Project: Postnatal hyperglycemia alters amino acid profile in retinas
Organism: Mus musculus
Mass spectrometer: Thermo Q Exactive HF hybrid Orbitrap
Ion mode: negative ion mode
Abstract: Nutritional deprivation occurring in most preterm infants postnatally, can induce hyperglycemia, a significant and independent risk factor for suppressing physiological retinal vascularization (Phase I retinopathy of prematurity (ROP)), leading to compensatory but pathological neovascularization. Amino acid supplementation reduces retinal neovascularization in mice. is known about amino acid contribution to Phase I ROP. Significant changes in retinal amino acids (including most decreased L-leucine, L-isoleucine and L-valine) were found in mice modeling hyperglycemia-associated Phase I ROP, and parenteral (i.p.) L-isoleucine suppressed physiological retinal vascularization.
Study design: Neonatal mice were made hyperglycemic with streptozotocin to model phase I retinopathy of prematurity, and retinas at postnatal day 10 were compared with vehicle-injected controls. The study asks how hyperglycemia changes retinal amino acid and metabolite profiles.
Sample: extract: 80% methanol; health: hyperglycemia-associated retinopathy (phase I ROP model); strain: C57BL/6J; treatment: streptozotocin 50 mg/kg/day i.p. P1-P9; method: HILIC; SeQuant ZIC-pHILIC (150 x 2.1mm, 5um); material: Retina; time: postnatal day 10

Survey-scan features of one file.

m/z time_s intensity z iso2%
337.0774 674 2.5e5 1 -
425.0541 674 1.9e5 - -
359.0424 677 5.4e6 1 2
124.0310 677 2.6e6 1 5
123.9803 677 1.5e6 - -
161.0444 677 1.2e6 1 -
188.0555 677 7.5e5 1 -
550.0691 677 1.7e5 - -
358.0461 678 1.2e6 - -
123.9558 678 1.8e5 - -
124.0314 680 2.5e6 1 5
271.0037 680 7.3e5 - -
250.0206 680 4.9e5 - -
163.9989 680 2.1e5 - -
124.0059 682 2.6e8 1 5
249.0215 682 4.0e7 1 8
125.0094 682 5.4e6 - -
499.0514 682 5.1e6 1 16
108.0112 682 4.1e6 1 4
167.9961 682 2.7e6 - -
79.9561 682 2.4e6 - -
149.9855 682 2.3e6 1 5
125.0054 682 1.8e6 - -
624.0663 682 1.4e6 1 18
374.0363 682 1.1e6 1 14
93.9718 682 9.8e5 - -
749.0816 682 5.9e5 1 34
543.0413 682 5.4e5 1 20
418.0264 682 3.7e5 - -
874.0967 682 3.1e5 1 44
83.4938 682 3.0e5 - -
145.0918 682 2.5e5 - -
293.0116 682 2.4e5 - -
668.0565 682 1.7e5 - -
681.1213 682 1.5e5 - -
306.0762 684 8.8e6 1 4
431.0908 684 3.1e6 1 8
270.0762 684 1.0e6 1 4
125.0032 684 6.8e5 - -
152.5335 684 6.4e5 2 -
106.0398 684 3.8e5 - -
145.0287 684 2.9e5 - -
248.9512 684 2.6e5 - -
556.1056 684 2.3e5 1 13
314.0661 684 2.1e5 - -
123.9812 686 2.5e6 1 5
250.0209 686 3.5e5 - -
145.0607 687 3.5e7 1 -
127.0500 687 8.6e5 - -
146.0577 687 2.1e5 - -
123.9564 687 1.7e5 - -
145.0297 689 3.1e5 - -
145.0925 690 3.1e5 - -
110.9841 695 4.9e5 - -
286.0599 695 3.5e5 1 5
174.0810 698 6.7e5 - -
146.0765 698 6.4e5 1 -
271.0602 698 5.8e5 1 -
146.0119 698 4.4e5 1 -
350.0725 698 1.7e5 1 -
293.0422 698 1.6e5 - -
131.0450 699 1.6e6 1 -
307.0730 699 4.9e5 1 -
299.0551 699 2.4e5 - -
432.0874 699 1.9e5 - -
146.0446 701 7.2e7 1 1
128.0341 701 3.0e6 1 -
152.0585 701 1.0e6 - -
168.0268 701 5.4e5 1 -
147.0417 701 2.2e5 - -
173.9970 702 4.5e5 1 -
315.0806 702 1.6e5 - -
174.0396 704 8.3e7 1 1
102.0548 704 5.7e6 1 -
130.0497 704 2.2e6 1 -
329.1115 704 1.3e6 1 1
175.0371 704 2.5e5 - -
156.0291 704 2.1e5 - -
146.0133 706 5.6e5 - -
114.0184 706 3.7e5 1 -
244.0586 707 9.4e6 1 1
96.9684 707 4.6e6 - -
182.0577 707 3.3e6 1 1
78.9578 707 1.1e6 - -
122.9840 707 4.8e5 - -
152.0106 707 3.6e5 - -
167.0343 707 2.7e5 - -
174.0806 709 5.9e5 - -
95.9606 709 4.7e5 - -
315.0959 713 4.0e5 1 -
132.0555 713 3.6e5 1 -
161.0445 713 3.3e5 1 -
150.0331 713 2.0e5 - -
160.0604 715 2.2e6 1 1
166.0282 715 3.0e5 - -
225.0986 716 6.1e5 - -
132.0564 716 4.8e5 1 -
132.0289 718 5.2e7 1 1
265.0674 718 1.6e5 1 21
133.0261 718 1.6e5 - -
88.0392 719 3.1e6 1 -
137.0394 719 1.9e6 - -
115.0025 719 5.0e5 1 -
154.0110 719 3.5e5 - -
287.0494 719 2.5e5 1 -
74.0235 720 3.0e6 1 -
304.0435 720 1.0e6 1 -
175.0238 720 9.8e5 - -
171.0053 722 3.8e6 1 -
224.0227 722 6.2e5 1 6
362.0491 722 1.9e5 1 -
229.0112 725 2.8e6 1 1
372.1144 725 1.6e5 1 -
214.0477 726 6.3e6 1 1
104.0340 726 4.6e6 1 1
426.0219 726 3.3e6 1 3
112.0391 726 2.7e6 1 -
190.0170 726 2.3e6 - -
135.0286 726 2.0e6 1 -
84.0079 726 8.0e5 - -
115.0429 726 6.6e5 1 -
207.0138 726 6.4e5 1 -
194.0241 726 5.2e5 1 2
132.0014 726 3.4e5 - -
456.0658 726 2.9e5 1 -
173.0080 726 2.7e5 - -
108.0412 726 2.6e5 - -
495.0422 726 2.3e5 1 -
346.0552 726 1.6e5 - -
323.0282 728 7.0e6 1 2
401.0055 728 1.7e5 1 -
647.0648 729 1.8e5 1 -
273.0377 733 7.2e5 1 2
606.0746 734 3.4e6 1 4
274.1041 734 1.5e6 1 1
210.0277 734 9.8e5 1 -
302.5331 734 5.0e5 2 -
487.1000 734 2.7e5 1 -
131.0814 735 3.6e5 - -
117.0181 736 6.3e6 1 1
174.0874 736 8.6e5 1 -
203.0665 736 1.9e5 1 -
73.0283 738 2.0e5 - -
147.0287 739 7.4e6 1 1
613.1403 739 2.8e5 1 7
258.0380 742 1.9e5 1 -
134.0460 743 2.6e5 1 -
334.1254 743 1.6e5 1 -
172.9569 748 1.9e5 - -
347.0394 749 6.3e5 1 1
90.9701 751 3.8e5 - -
167.9962 755 2.3e5 1 5
87.0076 756 1.1e6 1 -
145.0131 756 7.9e5 1 -
101.0232 756 3.5e5 1 -
111.0076 756 3.1e5 1 -
165.0394 756 1.9e5 1 -
99.0076 756 1.5e5 - -
191.0188 758 4.4e6 1 1
129.0181 758 2.1e6 1 1
209.0294 758 1.6e6 1 -
161.9927 759 1.6e5 - -
239.0337 761 6.6e5 1 5
401.0570 762 5.1e5 1 3
419.0677 762 3.7e5 1 4
383.0466 762 3.0e5 1 4
107.0351 762 2.2e5 - -
139.9802 762 1.9e5 - -
281.0305 763 1.2e6 1 2
140.0105 765 2.2e7 1 1
229.0112 766 8.7e5 1 2
307.0069 766 7.7e5 1 -
288.9963 766 5.7e5 1 2
237.9881 767 3.7e6 1 1
106.0398 767 7.4e5 1 -
96.9509 767 4.3e5 - -
103.0024 767 2.1e5 - -
326.9885 768 4.1e5 1 -
322.0442 770 9.4e5 1 2
96.9852 770 4.5e5 - -
335.9654 770 3.5e5 - -
78.9578 771 8.6e6 - -
420.0213 771 2.2e5 1 -
96.9683 773 4.8e7 - -
194.9455 773 1.9e7 1 1
176.9349 773 5.7e6 1 1
292.9231 773 5.1e6 1 2
98.9726 773 3.8e5 - -
216.9277 773 2.5e5 - -
390.9002 774 7.9e5 - -
488.8772 774 2.3e5 - -
259.0220 775 4.6e5 - -
106.0398 777 5.5e5 - -
512.8227 777 4.4e5 1 4
96.9858 777 4.4e5 - -
414.8456 777 3.3e5 1 -
356.9992 777 1.9e5 1 -
96.9514 778 3.4e5 - -
133.0412 780 2.9e5 - -
333.0589 780 1.9e5 1 -
